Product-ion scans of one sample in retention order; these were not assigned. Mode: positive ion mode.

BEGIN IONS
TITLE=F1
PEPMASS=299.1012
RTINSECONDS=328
105.0664 7
111.0804 7
132.0569 8
135.0809 6
142.0818 8
153.1229 6
161.1312 7
163.1455 9
167.1344 6
173.1296 6
175.1120 7
177.1268 6
193.1014 6
203.1740 13
215.1252 6
217.1231 7
228.1161 7
233.2234 7
236.1680 6
239.1312 6
239.1712 7
241.1416 6
241.1756 6
253.0295 9
255.1736 7
257.1482 6
257.2503 6
259.1651 100
259.2408 7
259.9766 7
260.1671 29
261.1457 7
261.1682 7
277.1759 13
297.1344 7
297.1824 12
END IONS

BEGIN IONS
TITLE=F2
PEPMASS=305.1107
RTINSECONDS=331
107.0821 42
107.9631 43
109.1074 57
128.0608 43
130.0863 42
133.1016 46
134.1021 35
136.1328 41
137.0934 49
140.1012 44
142.0818 56
147.1159 42
149.0943 41
152.1223 37
159.1161 41
163.1480 85
165.0853 40
185.1443 49
187.1505 41
189.1210 40
201.1599 37
203.1754 36
204.1785 42
217.1964 35
237.1812 36
239.1773 59
243.1735 84
247.1858 44
261.2132 43
269.2268 38
285.2207 83
286.2232 48
287.2400 72
303.1429 52
303.1881 100
303.2307 51
END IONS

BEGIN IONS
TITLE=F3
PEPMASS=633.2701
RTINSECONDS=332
90.9750 6
135.1177 5
158.9636 4
217.1229 4
229.1147 4
235.1384 6
264.9373 5
265.1252 4
273.1718 4
296.1334 5
297.1786 4
301.1434 4
303.1888 6
315.1951 5
319.1917 4
327.2288 15
332.2239 5
351.2124 100
352.2154 28
353.2231 17
360.2274 5
369.2335 5
374.2786 4
389.0969 5
398.1966 4
401.1682 5
411.2945 4
421.1917 5
434.2904 5
482.7879 5
486.2832 5
500.7018 6
501.2675 4
502.8369 5
504.8110 5
562.0670 4
END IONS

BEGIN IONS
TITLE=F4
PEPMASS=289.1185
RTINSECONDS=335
75.0313 20
95.0858 20
99.0377 19
119.0816 20
121.0964 31
124.1171 19
133.0693 20
135.1182 24
142.1172 36
144.9588 19
147.1160 23
161.1259 18
167.0879 22
169.0820 21
173.1451 20
175.1425 20
177.1602 30
189.1609 27
200.0644 19
203.1707 32
205.1562 20
213.1645 38
219.1259 21
220.9317 30
227.9539 25
229.1492 29
241.1615 21
241.1938 31
269.2260 100
270.2332 20
273.2145 41
274.2219 37
286.1551 20
287.1608 48
287.1960 50
287.2361 83
END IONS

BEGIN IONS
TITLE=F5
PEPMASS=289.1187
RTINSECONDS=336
95.0819 16
105.0674 30
108.9701 19
132.0978 15
135.1153 24
137.1398 15
142.0745 16
145.0997 24
147.1216 18
155.0839 15
156.1015 16
159.1154 32
161.1349 16
163.1427 15
171.1190 16
172.0993 15
173.0953 20
175.1129 27
199.1507 17
211.1480 17
213.1640 20
229.1910 21
231.1684 22
243.1353 18
245.1888 20
248.1674 15
269.1089 18
269.2266 100
270.2272 34
271.2020 17
271.2460 32
273.2229 44
287.1613 28
287.1942 27
287.2328 92
287.3159 30
END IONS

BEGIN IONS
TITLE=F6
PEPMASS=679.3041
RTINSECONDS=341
188.0936 3
211.1425 4
273.1491 3
275.2248 3
278.8912 3
304.1865 3
306.0669 4
311.1985 3
313.7628 3
319.1878 5
335.1066 3
349.1506 6
349.1893 4
351.2116 100
352.2143 20
353.2145 12
356.9045 3
361.1271 3
361.2326 17
362.2299 3
369.2339 3
378.2235 3
404.2473 3
413.2683 3
419.1935 3
440.0560 3
441.0466 4
443.2455 3
444.1112 4
449.1616 3
459.1478 3
460.1674 3
498.1365 3
595.2688 4
601.3073 3
631.1512 3
END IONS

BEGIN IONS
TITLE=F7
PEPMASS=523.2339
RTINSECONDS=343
109.0992 3
171.1195 3
205.0902 4
215.1457 3
217.7746 3
226.1669 4
228.8109 3
254.1132 3
255.8353 3
259.1653 57
260.1670 26
269.2270 3
277.1732 12
278.1814 8
287.1613 100
288.1656 25
289.1725 8
301.1473 4
305.1682 22
346.1679 3
385.1394 3
389.2231 3
392.2635 3
397.7566 4
399.2859 4
404.2488 3
405.2443 3
406.2664 4
408.7849 3
417.2690 4
443.2354 3
465.2526 4
506.8300 4
507.3563 3
515.8741 3
523.2307 4
END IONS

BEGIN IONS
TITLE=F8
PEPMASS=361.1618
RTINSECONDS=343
149.0191 47
156.0894 46
161.1060 43
188.0309 44
191.1158 56
193.1651 62
205.1144 47
221.1527 49
222.0473 42
229.1271 44
237.1415 48
240.0522 43
246.0454 46
270.9438 44
274.7630 47
285.2173 42
293.1384 44
294.9707 44
295.1587 44
298.1781 54
298.6972 67
304.1624 56
307.1193 47
307.1995 64
308.1698 49
314.2248 66
321.1354 66
321.1833 43
322.1433 46
325.1990 42
332.1918 44
339.1468 66
340.1414 65
341.2725 48
359.2104 100
359.3146 42
END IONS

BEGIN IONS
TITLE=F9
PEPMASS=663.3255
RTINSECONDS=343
107.0430 3
135.0393 3
149.0542 3
165.0879 3
174.0892 2
189.0856 2
190.0993 3
191.1020 3
201.1300 2
203.1057 3
228.1462 3
245.1472 9
248.7903 2
268.2419 3
271.1798 2
311.1968 14
312.1984 4
312.6853 2
315.1920 2
317.1911 3
320.1821 3
325.2141 3
343.2231 100
344.2265 21
344.2687 3
345.2366 7
351.2099 2
352.2287 2
365.1390 3
383.2361 3
424.2156 2
425.2585 3
427.2437 2
504.8117 2
506.2747 3
534.8601 3
END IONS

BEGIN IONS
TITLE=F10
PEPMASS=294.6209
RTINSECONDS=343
81.9797 9
114.0635 11
122.0291 10
135.1156 8
137.0562 8
145.1005 9
147.1142 12
149.0316 12
151.1105 9
160.1290 28
161.1313 8
167.0445 9
167.1062 9
170.1085 8
175.1015 9
186.9220 9
191.1741 16
192.1818 11
194.1814 8
195.0308 9
203.1018 8
205.1553 9
207.0620 9
209.0775 10
228.0200 9
233.1497 16
236.0519 8
237.1821 100
238.1829 16
240.0984 8
251.1623 10
256.1606 13
261.2552 11
273.1032 10
283.1794 22
292.1853 11
END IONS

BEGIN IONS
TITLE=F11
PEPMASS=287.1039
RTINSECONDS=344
95.0977 33
109.1035 45
119.0820 25
122.1018 23
131.0876 28
133.1064 30
135.1205 22
136.0403 26
141.0688 22
142.0797 22
145.1007 37
146.1165 23
148.1171 25
157.1011 35
159.1161 42
161.1270 40
164.1793 24
170.1140 26
175.9718 24
185.1330 36
186.1318 21
200.1429 23
201.1627 27
203.1531 22
204.1498 25
209.1987 21
229.1907 22
230.1859 25
241.1545 30
243.2168 32
261.0787 24
263.1372 27
267.2073 37
269.2247 44
285.2219 100
285.2769 29
END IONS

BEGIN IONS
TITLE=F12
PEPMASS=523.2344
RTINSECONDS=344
183.0604 2
259.1656 59
260.1668 12
277.1748 9
278.1745 3
285.1472 3
287.1603 100
288.1648 23
289.1664 3
300.1989 3
305.1698 21
306.1767 3
507.3327 2
END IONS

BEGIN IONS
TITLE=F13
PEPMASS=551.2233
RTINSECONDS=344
141.0664 3
199.1514 5
204.1129 4
223.1490 4
227.0449 3
237.1358 3
237.1918 4
259.1633 12
260.0734 4
267.2134 3
271.2522 4
276.1273 4
276.1670 4
285.1559 3
287.1597 100
287.2125 3
288.1659 18
289.1834 4
289.2409 3
290.1621 4
305.1710 20
306.1755 4
313.1708 3
313.2244 3
314.1689 3
317.2063 12
341.1702 4
346.1943 4
392.2523 3
403.7602 4
418.2538 3
420.7440 4
431.2823 3
434.7646 4
435.2751 4
523.2407 4
END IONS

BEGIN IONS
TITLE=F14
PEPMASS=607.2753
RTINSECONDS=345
151.0716 6
201.1642 6
244.1518 7
245.1446 10
251.8255 6
265.1714 7
271.1670 7
283.1618 6
287.1642 21
288.2029 8
295.1182 6
297.1933 7
301.1823 6
311.1917 18
312.2047 8
323.1653 6
325.2107 8
327.2244 6
328.2222 11
341.2043 9
342.2356 8
343.2224 100
344.2295 34
345.1696 7
351.2254 7
355.3206 6
361.2321 12
369.2079 6
369.2538 6
373.2603 6
392.2595 6
475.2943 7
487.3076 7
489.2408 8
493.3395 8
605.4174 7
END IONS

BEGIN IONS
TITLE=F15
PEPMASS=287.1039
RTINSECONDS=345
91.0570 30
121.0596 27
123.1164 28
129.1261 24
131.0825 27
133.1037 24
135.1111 30
137.0960 24
145.1007 42
147.1114 25
149.0922 37
149.1320 25
154.8912 29
161.1293 25
171.1160 24
173.1384 30
185.1264 43
197.1281 24
207.0724 27
211.1495 42
212.1532 27
215.1899 32
225.0823 24
225.1032 28
227.1831 25
229.1442 30
232.1766 28
239.1440 24
241.8286 27
257.2348 26
267.2072 89
269.2237 57
285.1093 27
285.1449 34
285.2209 100
287.1028 31
END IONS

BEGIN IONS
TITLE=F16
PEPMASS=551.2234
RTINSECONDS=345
109.0640 4
131.0461 4
141.0215 5
147.1138 4
165.1338 4
170.0465 6
173.0933 4
187.0393 4
208.0089 4
219.9651 4
259.1637 21
260.1672 4
261.1812 4
265.1358 4
274.8163 4
277.1718 5
286.3244 3
287.1615 100
288.1637 18
289.1157 3
290.1350 4
297.3237 4
305.1750 45
305.2119 4
306.1793 9
313.1732 8
313.2088 5
314.1865 4
318.1350 3
334.2009 3
402.6574 5
433.2516 5
444.1667 4
453.1736 4
549.3478 4
549.4271 5
END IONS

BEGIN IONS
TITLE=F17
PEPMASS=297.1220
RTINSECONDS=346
119.0408 7
137.1333 5
151.1450 6
153.0876 5
157.0258 6
158.9704 6
159.0118 6
161.0962 5
161.1341 6
163.1179 7
195.1339 7
197.1320 5
203.1049 5
215.1169 6
219.1690 6
220.0684 7
225.0047 6
233.1509 5
237.1854 18
238.1953 11
251.1628 6
251.1943 5
253.2167 7
255.8962 6
257.2469 7
257.9726 7
258.2727 5
259.1642 100
264.2099 5
266.8655 8
271.9703 6
274.1734 7
277.1787 13
279.2087 6
286.1830 6
294.6774 6
END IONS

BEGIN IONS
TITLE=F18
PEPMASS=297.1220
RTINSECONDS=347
115.0496 5
121.1002 4
127.0652 6
135.0793 5
139.1114 4
145.1004 4
153.0925 16
157.0553 4
161.1313 4
175.1502 4
177.1281 5
180.1159 5
195.0724 4
202.1698 5
203.1783 4
207.1410 5
207.1685 4
208.1434 5
223.2111 4
237.1836 7
239.2390 7
241.1505 4
243.1729 4
257.9804 4
259.1648 100
263.2422 6
275.2546 6
277.1740 17
277.2257 4
278.1741 5
279.2382 12
281.2590 4
283.1703 5
294.2398 4
295.1725 7
295.2193 7
END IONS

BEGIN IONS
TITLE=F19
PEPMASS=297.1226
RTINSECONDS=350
98.9745 17
99.9867 15
112.1168 17
133.1016 16
135.0786 15
147.1160 51
157.0580 18
161.0958 17
162.0999 43
162.9703 20
163.0668 15
205.1572 15
205.1631 14
208.0516 14
217.1027 18
217.9420 20
231.1768 18
237.1824 24
239.0052 16
240.2743 15
245.0477 17
252.1820 16
257.2430 34
258.2823 18
259.1652 100
260.0634 16
260.7537 16
273.1690 15
275.2779 18
277.0734 24
289.1390 17
290.1820 18
295.0857 16
295.1246 18
295.1624 34
295.2258 16
END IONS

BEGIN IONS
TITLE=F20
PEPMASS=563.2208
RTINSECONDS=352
155.0893 7
217.1616 5
223.0182 7
233.1812 5
237.1081 6
243.9341 6
245.1289 5
279.1909 5
280.1925 5
285.1429 6
285.1840 5
286.9576 5
287.1611 100
288.1636 31
288.9261 5
289.1659 7
299.1597 58
299.2136 5
300.1673 11
301.1385 15
302.1797 5
305.1707 25
317.1734 10
325.2137 6
327.1954 5
336.1679 5
336.9126 6
342.2551 5
351.2141 5
362.9223 5
389.0979 5
418.0298 5
418.7299 6
519.9457 6
522.3305 5
561.3470 7
END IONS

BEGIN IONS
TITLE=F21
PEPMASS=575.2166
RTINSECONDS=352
145.0982 5
159.0820 5
161.0986 6
171.0911 6
177.1244 5
199.0222 4
220.9400 5
237.0652 5
259.1691 4
287.1633 5
299.1594 100
300.1625 36
301.1269 4
301.1630 9
302.1810 4
303.1817 4
312.2179 4
313.2078 5
315.1853 5
317.1725 19
318.1732 4
319.1756 4
325.2080 4
340.1931 4
341.2214 5
342.2256 5
345.1842 4
357.2059 5
376.1914 5
408.7733 5
411.2432 5
416.8224 4
440.1163 5
501.8481 5
573.2425 4
573.4093 6
END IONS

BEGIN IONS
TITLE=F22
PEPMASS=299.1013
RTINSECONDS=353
121.0967 16
149.1309 20
152.1789 18
159.0818 17
164.1077 18
169.0953 17
173.0930 16
173.1282 34
181.1858 17
183.0628 21
190.1734 16
201.1611 38
209.1264 18
219.1734 33
220.1862 16
222.1422 16
223.0863 16
233.1536 17
237.1845 33
241.1559 26
242.1625 18
253.1372 24
257.2448 16
258.2781 25
259.0588 21
259.1653 100
260.1693 23
275.2580 16
277.1132 17
277.1808 16
280.1889 18
280.2655 18
282.0973 31
283.0874 19
283.1805 21
297.1847 76
END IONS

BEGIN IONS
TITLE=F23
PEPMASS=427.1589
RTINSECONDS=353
109.0617 9
113.0986 7
118.0678 7
149.0920 7
159.1170 7
163.0834 9
171.1194 8
175.0778 7
183.1140 8
185.1363 7
189.1294 7
197.0060 7
198.8844 9
205.1563 9
218.1253 7
265.1905 8
286.8866 8
287.1731 16
289.3623 8
291.1285 8
307.1751 8
313.1429 8
342.1848 9
351.1429 8
351.2131 24
356.0632 10
367.2233 100
367.3554 7
368.2220 15
369.2336 7
370.2289 15
371.3094 9
384.2496 7
407.1091 7
412.2239 9
425.1588 8
END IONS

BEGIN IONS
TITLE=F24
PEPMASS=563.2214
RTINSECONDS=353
105.0656 8
116.9720 8
119.0884 9
166.0866 7
200.1436 8
205.0204 8
257.0302 9
258.9671 7
259.1592 8
260.1725 8
269.1584 8
283.1979 10
287.1601 100
287.2247 11
288.1668 38
289.1691 15
290.9214 8
299.1592 47
301.1387 9
303.1921 8
327.2218 12
343.2262 8
364.0904 8
376.1949 11
376.2335 8
413.1819 7
414.1006 9
423.2900 9
429.7458 7
430.9099 12
449.2463 10
460.2403 7
498.1191 9
513.3510 7
532.3184 7
560.3161 8
END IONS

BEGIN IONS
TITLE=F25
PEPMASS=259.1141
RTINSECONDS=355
113.8639 34
113.9594 34
119.1101 35
123.0556 27
128.0699 38
129.0526 31
142.0748 31
148.0443 41
151.0127 42
161.0959 28
161.1313 33
169.0947 31
172.0892 28
173.1323 31
175.1055 31
177.1269 31
179.1346 31
183.0871 34
183.1086 31
185.1121 28
189.1713 31
201.1678 38
202.1218 36
205.0774 28
215.1751 32
221.1528 30
223.1547 36
240.1519 39
241.2005 32
242.0851 31
243.2108 31
246.1172 31
257.0980 64
257.1473 100
257.1914 58
257.2516 49
END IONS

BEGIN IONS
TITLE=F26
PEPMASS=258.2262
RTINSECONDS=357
95.0763 43
96.0840 41
105.0677 67
119.0863 44
128.0609 37
129.0536 31
133.1017 39
137.9639 36
144.0144 45
147.1115 36
149.1285 35
156.0945 32
159.1145 53
173.1350 48
175.1411 47
183.0683 39
185.1150 100
189.0857 41
189.1678 46
201.1640 72
207.1715 31
219.0981 44
219.1629 40
219.8941 39
241.1237 39
256.2661 39
256.2990 63
END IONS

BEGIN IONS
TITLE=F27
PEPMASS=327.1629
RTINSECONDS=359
105.0656 3
119.0841 3
131.0824 4
133.0967 3
147.1160 3
157.0979 4
173.1257 3
177.1640 4
187.1507 4
188.1729 4
191.1021 3
198.1388 3
201.1584 3
209.0862 4
233.1901 4
234.1544 4
239.1807 4
264.2032 4
266.1830 6
268.1508 4
270.2271 3
279.1508 4
280.1857 3
283.2717 3
287.1602 100
287.2365 4
288.1650 23
289.1599 3
291.2135 3
305.1671 23
306.1708 7
311.6730 3
313.6715 4
314.1650 5
318.1772 4
325.2146 15
END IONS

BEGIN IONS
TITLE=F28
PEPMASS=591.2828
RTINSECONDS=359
109.0722 4
135.1157 4
137.0888 4
156.0920 4
171.1118 4
172.1180 4
173.0931 4
187.1480 4
191.1076 4
225.0970 4
237.1509 4
260.1758 4
265.1614 3
267.1806 4
271.0717 3
285.1443 4
287.1608 10
288.1575 4
291.1592 4
291.1965 4
305.1779 4
318.0743 4
325.1684 5
325.2119 26
327.2271 100
328.2295 21
329.2372 7
330.1859 4
331.1700 4
341.6772 4
344.1829 4
355.0615 3
367.2297 4
371.2137 3
449.2507 4
504.3025 4
END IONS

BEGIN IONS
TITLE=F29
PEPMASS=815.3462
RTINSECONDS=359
141.0544 51
155.0843 42
209.1121 38
229.1001 43
233.1415 46
239.1745 35
243.0955 100
247.1235 38
287.1496 39
289.1120 50
291.2373 36
294.9395 64
300.8920 35
326.2098 45
327.1592 41
342.0488 52
345.1618 35
367.1839 39
376.2259 36
401.1372 40
423.1919 41
441.3024 61
467.1776 38
508.1123 38
529.3112 45
536.3433 45
537.7936 54
549.1793 36
555.0845 37
590.4922 40
647.1083 41
683.8007 36
683.8683 43
731.2869 46
812.5029 37
813.5242 62
END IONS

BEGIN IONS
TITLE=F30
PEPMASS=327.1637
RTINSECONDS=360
119.0808 3
121.1009 3
133.0969 6
143.0796 3
144.0834 4
149.1307 4
157.1051 4
171.0594 3
177.1637 3
178.1317 4
185.1372 4
209.0686 3
211.1481 3
215.1367 3
225.0787 3
227.1795 4
233.1528 3
233.1897 4
243.1727 3
257.0171 5
265.1731 3
269.2252 10
285.2726 3
287.1590 100
287.2342 7
288.1602 12
290.3070 3
293.2471 3
303.1253 3
305.1694 13
306.1700 9
311.1597 3
324.1962 3
325.1682 4
325.2084 17
325.2539 3
END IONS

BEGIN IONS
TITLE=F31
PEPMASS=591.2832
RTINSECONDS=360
212.1468 5
247.1325 5
257.1320 5
272.1283 6
284.1862 4
285.1195 6
288.9153 6
289.1453 5
289.1690 8
289.1961 6
290.1443 4
303.1981 5
304.8704 6
309.0398 4
313.1746 4
314.1821 4
323.2260 5
325.1534 5
325.2125 44
326.2126 7
327.2265 100
328.2292 33
329.1577 5
329.2361 10
338.0633 4
346.2453 4
371.1019 5
372.1721 7
387.0312 4
413.1611 4
424.8752 4
485.1343 5
505.2806 6
544.3024 6
573.3734 4
589.3430 5
END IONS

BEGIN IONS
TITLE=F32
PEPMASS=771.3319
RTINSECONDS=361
103.0559 61
194.0839 46
205.1596 42
229.1025 44
302.9831 48
307.2059 100
313.1810 65
327.2229 48
327.9363 42
329.2348 56
342.2467 43
357.2048 49
370.1746 49
425.2564 43
429.1553 43
430.2029 44
431.1775 52
451.2720 43
467.1291 45
470.2350 57
501.9090 49
519.1595 43
536.1253 56
549.2946 45
577.1061 53
626.6294 54
664.6824 47
685.3609 43
734.3338 47
753.0872 49
767.3918 48
767.5390 78
768.3771 47
768.5443 46
768.8957 50
769.4969 80
END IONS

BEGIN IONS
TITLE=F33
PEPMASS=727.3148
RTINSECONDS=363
107.9672 41
133.1015 41
143.0844 30
150.1019 46
243.1666 37
247.1263 39
259.1046 29
268.9623 39
271.0549 29
311.2020 45
313.1779 29
315.1423 36
325.2130 41
327.2212 51
351.2544 39
363.8282 34
367.2231 94
369.1535 31
369.2262 30
372.9097 30
377.1948 38
397.0661 34
403.2916 36
426.2382 30
427.2480 100
428.2447 30
429.1558 34
434.2534 34
435.2699 31
450.1826 34
457.0906 41
494.9971 34
516.1359 34
565.3650 30
584.2993 40
603.0812 32
END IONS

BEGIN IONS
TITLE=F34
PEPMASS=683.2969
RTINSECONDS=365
121.1055 51
155.0620 73
158.9640 71
175.9557 55
214.0440 75
218.1302 53
226.9506 79
235.1328 67
244.1049 62
271.9865 55
275.9783 58
291.9712 58
295.1931 58
301.1738 55
302.2811 75
303.1576 77
315.1675 59
318.8449 62
325.0679 84
325.2186 52
327.2330 100
341.1441 63
355.1440 67
362.2401 56
370.2176 62
379.1223 64
407.2739 60
409.0829 74
441.1728 60
460.0953 74
499.8039 53
522.7487 53
551.3246 53
562.7996 77
679.4703 89
681.4820 55
END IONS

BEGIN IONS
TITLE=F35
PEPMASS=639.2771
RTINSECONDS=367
161.0958 24
161.1312 28
170.0850 21
183.0734 29
189.0937 23
235.0166 24
250.0566 22
265.1417 24
287.1426 21
293.1519 22
301.1496 24
304.1528 23
319.2355 23
325.2153 65
329.1991 22
330.1819 29
331.2167 23
335.1206 100
336.1300 70
337.1316 28
342.2367 23
344.1972 28
351.2134 23
351.2470 28
353.1777 23
366.2423 27
439.1726 23
531.9003 29
550.2984 23
578.2930 22
594.7252 23
608.3998 23
618.4336 29
620.3352 22
637.2144 22
637.3199 29
END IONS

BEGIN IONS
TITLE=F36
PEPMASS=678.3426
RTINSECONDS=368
133.1016 50
162.9041 60
175.0988 54
184.1087 46
242.1623 48
245.0381 49
254.9098 73
259.1622 52
266.1665 60
277.1063 57
288.1955 50
289.2470 45
291.2361 56
295.9727 83
301.1437 55
302.2116 51
335.1213 100
349.2473 65
356.1718 54
360.2164 54
362.1980 59
364.1319 51
365.1693 52
366.2347 63
367.2064 52
372.2030 59
379.9126 54
385.2719 55
391.2393 51
439.0578 54
481.1895 50
485.8976 54
516.0456 51
658.3627 46
661.4041 46
661.4614 46
END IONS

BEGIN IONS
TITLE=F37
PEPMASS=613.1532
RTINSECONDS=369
301.1390 23
302.1415 6
335.1242 100
336.1270 27
337.1308 3
END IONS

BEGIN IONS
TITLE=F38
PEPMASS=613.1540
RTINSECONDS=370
301.1393 23
302.1431 6
335.1241 100
336.1275 22
337.1290 3
END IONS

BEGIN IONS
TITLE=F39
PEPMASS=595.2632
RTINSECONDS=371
171.1168 24
178.1637 25
188.0881 28
189.0143 31
191.1789 31
201.1412 24
207.0653 27
230.1069 25
233.0683 26
243.1325 23
285.1764 24
297.0623 74
301.1375 43
302.1448 37
311.1213 27
313.1389 40
314.0730 25
317.1137 100
317.1715 45
317.2068 32
318.1224 43
319.1166 43
319.2190 38
321.2081 26
344.0274 29
391.2393 24
401.0849 29
437.2088 53
437.7102 27
454.1960 28
483.1600 24
509.1798 24
509.2707 35
510.2709 24
513.3370 25
593.3090 24
END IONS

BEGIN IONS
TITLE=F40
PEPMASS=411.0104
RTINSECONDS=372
91.0568 23
130.1522 18
149.0167 16
157.1003 14
158.9564 15
167.0547 15
207.0196 17
210.1203 15
226.0562 14
226.9516 16
243.2599 14
280.9922 15
281.1590 16
290.7178 17
302.1391 14
303.1569 18
313.1323 16
326.2132 14
329.1632 19
331.0069 23
334.9975 22
335.1220 100
336.1230 55
336.1546 15
336.2734 21
342.1700 24
343.1793 15
345.1986 15
353.2863 17
355.8379 18
366.2616 16
371.1533 18
373.1136 18
394.2839 14
408.2098 15
409.3008 18
END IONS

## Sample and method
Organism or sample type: Cyanobacteria
Instrument: maXis
Study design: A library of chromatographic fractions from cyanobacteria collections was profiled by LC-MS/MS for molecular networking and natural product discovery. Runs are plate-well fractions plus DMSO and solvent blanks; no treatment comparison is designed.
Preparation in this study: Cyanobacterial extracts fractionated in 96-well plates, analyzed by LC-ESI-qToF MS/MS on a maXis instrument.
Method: LC-ESI-qToF MS/MS, maXis
Study: Cyanobacteria
Repository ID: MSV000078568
